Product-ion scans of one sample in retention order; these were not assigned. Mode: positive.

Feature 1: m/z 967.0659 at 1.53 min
1. {923.017, 255}
2. {922.012, 1000}
3. {910.899, 123}
4. {851.405, 85}
5. {833.577, 69}
6. {828.546, 69}
7. {821.050, 82}
8. {795.692, 69}
9. {779.592, 97}
10. {761.702, 63}
11. {752.350, 69}
12. {750.617, 64}
13. {646.502, 79}
14. {623.223, 69}
15. {380.905, 86}
16. {204.093, 91}
17. {118.085, 79}
18. {100.074, 71}

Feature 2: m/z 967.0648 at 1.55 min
1. {924.079, 64}
2. {923.005, 132}
3. {922.007, 1000}
4. {921.923, 124}
5. {920.499, 41}
6. {895.689, 74}
7. {851.963, 60}
8. {851.829, 62}
9. {795.541, 51}
10. {751.320, 81}
11. {748.011, 70}
12. {733.652, 45}
13. {679.777, 60}
14. {636.754, 64}
15. {634.794, 74}
16. {409.387, 55}
17. {265.164, 62}

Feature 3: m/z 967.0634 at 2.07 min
1. {965.446, 81}
2. {923.022, 350}
3. {922.005, 1000}
4. {921.945, 104}
5. {921.645, 92}
6. {780.031, 154}
7. {704.253, 94}
8. {630.864, 81}
9. {610.815, 109}
10. {596.942, 87}
11. {587.211, 156}
12. {554.922, 111}
13. {554.875, 81}
14. {552.906, 141}
15. {415.267, 139}
16. {254.035, 90}
17. {251.169, 92}
18. {199.056, 81}

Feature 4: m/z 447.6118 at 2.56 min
1. {408.153, 107}
2. {400.773, 87}
3. {368.009, 84}
4. {317.107, 87}
5. {283.078, 107}
6. {261.088, 82}
7. {233.102, 97}
8. {232.082, 83}
9. {219.098, 83}
10. {216.090, 200}
11. {173.131, 86}
12. {152.055, 132}
13. {138.092, 90}
14. {136.061, 1000}
15. {135.857, 87}
16. {121.024, 83}
17. {95.088, 123}
18. {81.035, 83}

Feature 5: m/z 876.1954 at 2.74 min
1. {726.155, 79}
2. {437.118, 83}
3. {416.686, 69}
4. {366.129, 117}
5. {352.163, 94}
6. {346.213, 68}
7. {319.139, 69}
8. {305.051, 127}
9. {207.076, 79}
10. {204.080, 69}
11. {192.084, 80}
12. {172.110, 86}
13. {168.069, 79}
14. {162.060, 80}
15. {161.059, 303}
16. {152.057, 1000}
17. {144.066, 73}
18. {127.047, 70}

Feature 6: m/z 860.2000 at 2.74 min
1. {860.199, 105}
2. {636.118, 141}
3. {523.624, 107}
4. {483.054, 153}
5. {385.033, 151}
6. {377.152, 95}
7. {227.090, 99}
8. {225.084, 132}
9. {207.075, 97}
10. {204.085, 132}
11. {192.079, 97}
12. {162.062, 102}
13. {161.061, 159}
14. {138.056, 154}
15. {136.062, 1000}
16. {99.042, 100}
17. {89.109, 95}
18. {78.093, 105}

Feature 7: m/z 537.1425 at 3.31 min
1. {509.243, 111}
2. {389.091, 122}
3. {372.652, 83}
4. {372.085, 146}
5. {371.080, 426}
6. {332.025, 93}
7. {294.168, 81}
8. {259.049, 160}
9. {241.039, 496}
10. {224.028, 181}
11. {223.027, 1000}
12. {219.104, 77}
13. {205.016, 797}
14. {165.162, 77}
15. {119.055, 82}
16. {115.089, 98}
17. {110.064, 167}
18. {84.081, 96}

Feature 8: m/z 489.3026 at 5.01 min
1. {489.298, 1000}
2. {486.283, 206}
3. {470.286, 258}
4. {413.264, 300}
5. {375.212, 318}
6. {340.210, 206}
7. {331.211, 214}
8. {314.067, 191}
9. {307.127, 214}
10. {299.033, 243}
11. {247.016, 214}
12. {238.097, 337}
13. {226.943, 217}
14. {213.169, 210}
15. {185.072, 232}
16. {159.164, 221}
17. {119.085, 191}
18. {80.011, 243}

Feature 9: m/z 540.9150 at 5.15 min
1. {540.916, 446}
2. {538.917, 221}
3. {444.928, 147}
4. {382.037, 231}
5. {381.029, 967}
6. {380.035, 408}
7. {379.033, 1000}
8. {355.947, 335}
9. {354.945, 492}
10. {353.954, 136}
11. {352.949, 999}
12. {210.068, 597}
13. {209.062, 199}
14. {202.951, 165}
15. {189.876, 132}
16. {182.071, 154}
17. {181.067, 136}
18. {153.002, 450}

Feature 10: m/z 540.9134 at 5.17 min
1. {540.915, 651}
2. {538.911, 232}
3. {459.941, 145}
4. {444.927, 304}
5. {383.037, 113}
6. {382.037, 207}
7. {381.031, 644}
8. {380.034, 241}
9. {379.032, 1000}
10. {355.950, 147}
11. {354.943, 795}
12. {353.955, 266}
13. {352.948, 553}
14. {274.029, 242}
15. {210.069, 357}
16. {202.954, 224}
17. {200.955, 259}
18. {152.999, 291}

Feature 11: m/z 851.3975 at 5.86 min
1. {808.998, 94}
2. {808.002, 225}
3. {675.989, 85}
4. {599.024, 84}
5. {542.321, 90}
6. {481.103, 84}
7. {471.071, 84}
8. {453.227, 91}
9. {439.206, 82}
10. {438.195, 152}
11. {437.194, 1000}
12. {393.268, 84}
13. {229.105, 85}
14. {204.089, 99}
15. {187.065, 82}
16. {184.067, 119}
17. {142.949, 116}
18. {120.046, 90}

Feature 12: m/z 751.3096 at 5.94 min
1. {553.037, 96}
2. {470.290, 97}
3. {439.234, 96}
4. {439.203, 252}
5. {438.202, 199}
6. {437.278, 92}
7. {437.191, 1000}
8. {345.156, 91}
9. {339.210, 91}
10. {338.190, 123}
11. {337.101, 115}
12. {335.158, 105}
13. {334.296, 148}
14. {284.880, 96}
15. {281.141, 100}
16. {186.071, 92}
17. {142.936, 97}
18. {138.055, 228}

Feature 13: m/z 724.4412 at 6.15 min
1. {587.539, 71}
2. {539.716, 73}
3. {453.167, 85}
4. {439.197, 88}
5. {438.194, 355}
6. {437.194, 1000}
7. {415.205, 70}
8. {409.097, 67}
9. {368.974, 65}
10. {345.237, 72}
11. {313.971, 75}
12. {313.358, 109}
13. {307.176, 71}
14. {281.135, 82}
15. {277.249, 67}
16. {260.854, 78}
17. {149.064, 73}
18. {135.079, 76}

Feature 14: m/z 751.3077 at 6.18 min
1. {439.187, 44}
2. {438.198, 302}
3. {437.193, 1000}
4. {337.105, 104}
5. {184.076, 75}

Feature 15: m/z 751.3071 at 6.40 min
1. {439.200, 70}
2. {438.195, 249}
3. {437.193, 1000}
4. {337.203, 45}
5. {337.105, 303}

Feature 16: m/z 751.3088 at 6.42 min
1. {439.200, 43}
2. {438.196, 353}
3. {437.385, 41}
4. {437.194, 1000}
5. {338.109, 122}
6. {337.104, 529}
7. {184.073, 74}

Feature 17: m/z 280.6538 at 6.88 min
1. {265.194, 219}
2. {204.826, 168}
3. {195.076, 210}
4. {191.244, 139}
5. {191.140, 130}
6. {191.104, 145}
7. {175.151, 130}
8. {151.027, 158}
9. {150.028, 174}
10. {149.023, 1000}
11. {141.841, 134}
12. {136.950, 137}
13. {136.931, 170}
14. {121.031, 296}
15. {118.078, 172}
16. {107.087, 158}
17. {93.068, 229}
18. {83.075, 149}

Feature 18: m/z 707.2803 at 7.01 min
1. {605.560, 50}
2. {578.261, 45}
3. {564.510, 67}
4. {508.272, 43}
5. {471.291, 45}
6. {437.196, 50}
7. {429.250, 42}
8. {409.129, 47}
9. {403.252, 44}
10. {367.375, 44}
11. {367.141, 111}
12. {366.136, 158}
13. {365.273, 43}
14. {365.242, 43}
15. {365.136, 1000}
16. {293.209, 65}
17. {225.263, 47}
18. {184.077, 140}

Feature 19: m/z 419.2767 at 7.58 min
1. {419.278, 1000}
2. {381.243, 76}
3. {321.226, 77}
4. {293.147, 104}
5. {279.112, 61}
6. {269.131, 87}
7. {184.073, 77}
8. {171.056, 69}
9. {156.973, 64}
10. {155.063, 67}
11. {149.023, 66}
12. {144.066, 89}
13. {135.116, 81}
14. {133.097, 62}
15. {129.092, 79}
16. {124.090, 83}
17. {115.093, 93}
18. {95.085, 64}

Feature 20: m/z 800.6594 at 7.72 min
1. {783.659, 42}
2. {782.643, 52}
3. {621.594, 43}
4. {620.605, 128}
5. {604.593, 60}
6. {603.596, 95}
7. {602.582, 115}
8. {591.591, 43}
9. {282.276, 47}
10. {264.269, 135}
11. {252.268, 44}
12. {185.080, 51}
13. {184.073, 1000}

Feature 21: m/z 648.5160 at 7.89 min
1. {513.277, 133}
2. {393.253, 191}
3. {379.259, 135}
4. {351.267, 437}
5. {350.264, 1000}
6. {349.269, 270}
7. {349.234, 288}
8. {349.173, 217}
9. {347.259, 268}
10. {347.220, 165}
11. {335.252, 201}
12. {321.238, 743}
13. {318.301, 137}
14. {304.261, 402}
15. {279.119, 137}
16. {264.267, 368}
17. {184.074, 173}
18. {119.094, 161}

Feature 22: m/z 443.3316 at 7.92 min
1. {443.332, 1000}
2. {398.203, 115}
3. {339.298, 113}
4. {297.036, 109}
5. {274.052, 113}
6. {264.152, 121}
7. {242.174, 194}
8. {237.126, 121}
9. {220.070, 108}
10. {202.127, 108}
11. {184.069, 143}
12. {177.169, 143}
13. {168.087, 151}
14. {142.949, 113}
15. {133.102, 117}
16. {131.083, 121}
17. {113.055, 132}
18. {109.068, 145}

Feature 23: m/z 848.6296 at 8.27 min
1. {848.626, 206}
2. {846.717, 72}
3. {845.711, 83}
4. {661.610, 129}
5. {576.504, 75}
6. {575.488, 108}
7. {551.501, 131}
8. {485.280, 83}
9. {366.134, 88}
10. {309.196, 93}
11. {285.277, 108}
12. {229.093, 76}
13. {185.077, 93}
14. {184.073, 1000}
15. {133.086, 138}
16. {126.057, 120}
17. {89.063, 69}
18. {85.118, 72}

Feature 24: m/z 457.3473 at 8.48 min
1. {457.349, 1000}
2. {455.500, 73}
3. {403.336, 96}
4. {325.307, 129}
5. {283.179, 72}
6. {249.154, 70}
7. {247.241, 70}
8. {174.148, 255}
9. {171.012, 69}
10. {165.121, 69}
11. {160.077, 71}
12. {156.138, 112}
13. {150.187, 72}
14. {125.039, 67}
15. {120.092, 64}
16. {116.104, 64}
17. {109.102, 135}
18. {86.098, 68}

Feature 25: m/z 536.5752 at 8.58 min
1. {536.573, 1000}
2. {457.388, 108}
3. {364.186, 101}
4. {284.287, 205}
5. {265.264, 138}
6. {264.268, 191}
7. {241.162, 101}
8. {240.097, 135}
9. {208.131, 93}
10. {184.076, 301}
11. {177.109, 114}
12. {172.069, 93}
13. {153.004, 96}
14. {149.035, 116}
15. {129.101, 95}
16. {121.096, 98}
17. {109.099, 160}
18. {81.067, 114}

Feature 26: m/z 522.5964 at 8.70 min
1. {522.596, 1000}
2. {520.567, 58}
3. {520.382, 56}
4. {519.493, 64}
5. {381.326, 58}
6. {348.361, 62}
7. {286.308, 60}
8. {283.276, 58}
9. {282.321, 61}
10. {253.260, 61}
11. {251.252, 58}
12. {235.131, 56}
13. {156.113, 59}
14. {154.122, 75}
15. {140.069, 115}
16. {111.079, 62}
17. {98.981, 66}
18. {90.061, 87}

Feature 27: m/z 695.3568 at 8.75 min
1. {659.391, 115}
2. {659.285, 650}
3. {639.322, 138}
4. {638.308, 312}
5. {637.305, 792}
6. {583.246, 148}
7. {582.248, 209}
8. {581.241, 1000}
9. {552.528, 206}
10. {525.177, 202}
11. {506.835, 111}
12. {393.081, 117}
13. {391.307, 127}
14. {337.029, 163}
15. {292.316, 115}
16. {184.074, 256}
17. {140.071, 109}
18. {102.942, 114}

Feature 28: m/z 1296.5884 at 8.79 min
1. {845.582, 96}
2. {725.551, 196}
3. {704.566, 102}
4. {701.351, 98}
5. {665.503, 96}
6. {660.298, 310}
7. {659.286, 1000}
8. {655.331, 135}
9. {654.330, 94}
10. {641.307, 100}
11. {639.293, 142}
12. {638.307, 271}
13. {637.302, 542}
14. {621.607, 127}
15. {606.270, 98}
16. {582.237, 114}
17. {456.538, 105}
18. {336.208, 94}

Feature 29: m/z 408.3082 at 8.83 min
1. {361.243, 327}
2. {266.227, 327}
3. {264.264, 832}
4. {250.177, 648}
5. {230.084, 444}
6. {209.116, 337}
7. {192.136, 383}
8. {185.076, 454}
9. {184.074, 1000}
10. {183.119, 327}
11. {178.122, 337}
12. {135.119, 439}
13. {125.071, 388}
14. {124.999, 720}
15. {121.100, 362}
16. {119.085, 352}
17. {117.070, 327}
18. {83.084, 342}

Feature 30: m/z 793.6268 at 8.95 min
1. {791.568, 56}
2. {653.547, 50}
3. {605.548, 68}
4. {408.311, 103}
5. {406.296, 49}
6. {405.340, 47}
7. {362.303, 86}
8. {301.261, 48}
9. {266.174, 152}
10. {251.183, 73}
11. {250.177, 395}
12. {222.178, 117}
13. {221.174, 345}
14. {220.169, 58}
15. {185.076, 85}
16. {184.073, 1000}
17. {150.090, 63}
18. {137.081, 56}

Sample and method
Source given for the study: Pseudomonas aeruginosa group
Mass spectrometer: maXis
Health: cystic fibrosis
Setting: pH 6.5
Material: sputum culture in artificial CF medium
Data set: WinCF pH Experiments
